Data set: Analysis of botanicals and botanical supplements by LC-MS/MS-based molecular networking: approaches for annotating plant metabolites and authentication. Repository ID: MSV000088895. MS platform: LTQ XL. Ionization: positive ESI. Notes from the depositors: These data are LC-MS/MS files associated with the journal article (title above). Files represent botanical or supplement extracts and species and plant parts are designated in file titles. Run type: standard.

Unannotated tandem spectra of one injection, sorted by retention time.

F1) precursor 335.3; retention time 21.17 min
123.2:47 177.0:21 181.1:22 193.1:42 205.0:26 221.0:28 233.1:36 235.2:33 237.0:26 242.3:20 247.3:437 261.2:29 273.2:150 275.1:124 277.2:220 278.2:24 289.3:33 291.5:51 292.3:44 299.3:53 317.2:999 320.1:45 321.2:255 335.6:30

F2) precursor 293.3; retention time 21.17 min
108.7:51 122.9:208 134.8:63 137.1:167 138.8:59 150.7:40 159.3:53 163.0:54 165.1:98 172.9:51 175.0:73 177.1:265 179.0:196 189.2:45 191.0:88 193.0:168 195.1:137 205.2:278 207.0:55 217.1:94 219.1:139 220.7:63 222.0:70 227.2:45 231.0:44 233.2:465 235.0:999 237.1:97 247.1:167 249.1:104 251.3:48 257.1:207 263.2:59 265.2:252 275.2:770 279.5:45

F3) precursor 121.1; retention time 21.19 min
78.9:105 92.9:999 105.0:218 121.0:362

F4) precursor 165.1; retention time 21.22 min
73.2:20 80.9:38 84.8:22 95.0:199 105.0:45 106.9:309 108.9:423 119.0:192 121.0:231 122.0:25 123.0:999 136.9:630 141.9:30 147.0:729 165.0:79

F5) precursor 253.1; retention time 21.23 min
108.9:113 123.0:610 125.0:102 137.0:445 141.0:71 148.9:57 151.0:109 153.1:66 165.0:113 167.1:57 171.1:56 175.2:186 177.1:90 178.9:410 180.9:79 189.0:70 191.2:55 193.1:267 194.2:137 195.0:572 197.2:90 207.0:225 210.4:75 211.1:245 212.0:160 217.1:355 223.2:59 224.1:172 225.1:177 229.9:59 234.1:189 235.1:999 236.3:56 237.1:55 238.2:107 243.5:63

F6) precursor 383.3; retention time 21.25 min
121.0:98 122.9:647 134.9:81 137.0:999 139.1:137 150.9:94 163.3:105 163.9:83 177.4:137 179.0:542 181.0:148 193.0:181 209.0:304 210.9:91 221.1:90 223.1:249 224.2:91 235.1:329 253.0:904 267.1:144 269.0:97 270.9:165 277.1:111 278.0:83 279.2:96 281.1:175 295.3:347 309.2:201 311.2:210 319.4:90 323.2:350 325.2:485 347.2:178 359.2:639 360.3:236 365.3:918

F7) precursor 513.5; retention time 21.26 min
179.0:50 223.1:41 235.3:56 237.0:62 239.0:37 251.1:70 252.9:61 265.3:60 267.2:49 281.3:35 283.1:32 293.2:42 295.2:55 297.2:33 303.2:259 309.2:69 311.2:33 319.2:50 321.0:55 323.2:139 325.3:50 339.3:84 361.6:32 367.0:65 369.4:60 383.1:185 394.9:36 423.4:62 425.2:62 437.4:31 439.3:70 453.3:136 455.3:48 477.4:43 495.4:224 513.5:999

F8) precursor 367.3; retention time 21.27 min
123.0:139 137.0:177 177.0:66 179.0:216 181.2:149 191.2:68 195.0:166 211.1:91 218.9:70 221.2:70 223.0:232 225.2:122 235.2:187 237.0:999 239.1:67 247.4:135 249.1:130 251.1:78 253.0:109 263.3:88 265.2:268 267.1:120 279.1:224 291.1:78 293.2:512 295.0:76 305.3:69 307.2:294 308.5:95 309.3:367 321.3:223 323.2:74 331.3:83 335.3:129 339.3:110 349.2:859

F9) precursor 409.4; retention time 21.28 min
123.0:86 179.1:88 180.9:211 193.1:65 209.1:80 221.2:69 223.1:119 235.0:162 237.0:169 247.1:81 249.2:92 251.2:75 255.3:77 263.3:80 265.1:87 267.2:117 277.2:119 279.1:205 291.2:110 293.2:104 295.1:189 307.1:250 321.3:411 331.3:122 335.3:295 345.5:103 347.4:183 349.2:953 351.3:614 363.4:284 372.8:65 373.4:197 377.2:82 379.3:93 391.3:999 392.2:70

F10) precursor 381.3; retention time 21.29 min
122.9:87 171.1:486 193.1:275 195.1:95 209.0:658 223.1:361 225.1:75 233.0:74 235.1:95 237.1:151 239.0:111 249.2:186 251.1:417 253.2:138 261.2:159 263.1:127 264.7:167 265.4:114 267.2:120 279.2:163 281.0:153 293.2:420 295.2:127 307.3:320 309.3:193 319.2:287 320.2:237 321.3:755 323.3:567 335.3:258 345.3:125 349.4:96 351.0:117 353.3:161 362.4:277 363.3:999

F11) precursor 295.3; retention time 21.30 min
93.0:35 111.0:38 121.0:42 123.0:264 137.0:61 149.0:51 163.0:102 165.1:51 167.0:32 174.9:29 177.1:47 178.9:131 181.0:108 191.1:65 193.0:47 195.1:232 199.0:32 201.0:39 203.1:68 207.1:417 209.2:28 213.1:28 216.9:29 221.1:281 231.1:61 233.1:58 235.1:198 237.1:840 239.1:146 249.1:427 250.6:44 253.2:49 259.3:163 263.2:31 267.0:71 277.2:999

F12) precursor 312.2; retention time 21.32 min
95.0:98 102.0:191 116.0:330 122.8:287 123.8:122 135.0:124 137.1:377 138.0:132 139.1:151 142.9:335 144.0:122 153.9:98 159.2:115 177.7:118 180.2:99 180.9:336 182.0:133 195.1:150 212.0:338 238.1:267 252.3:130 253.2:354 254.2:117 255.0:97 256.3:210 265.2:262 266.1:131 267.3:101 269.5:134 275.2:181 276.2:167 279.3:175 293.1:999 294.3:588 295.3:96 297.2:128
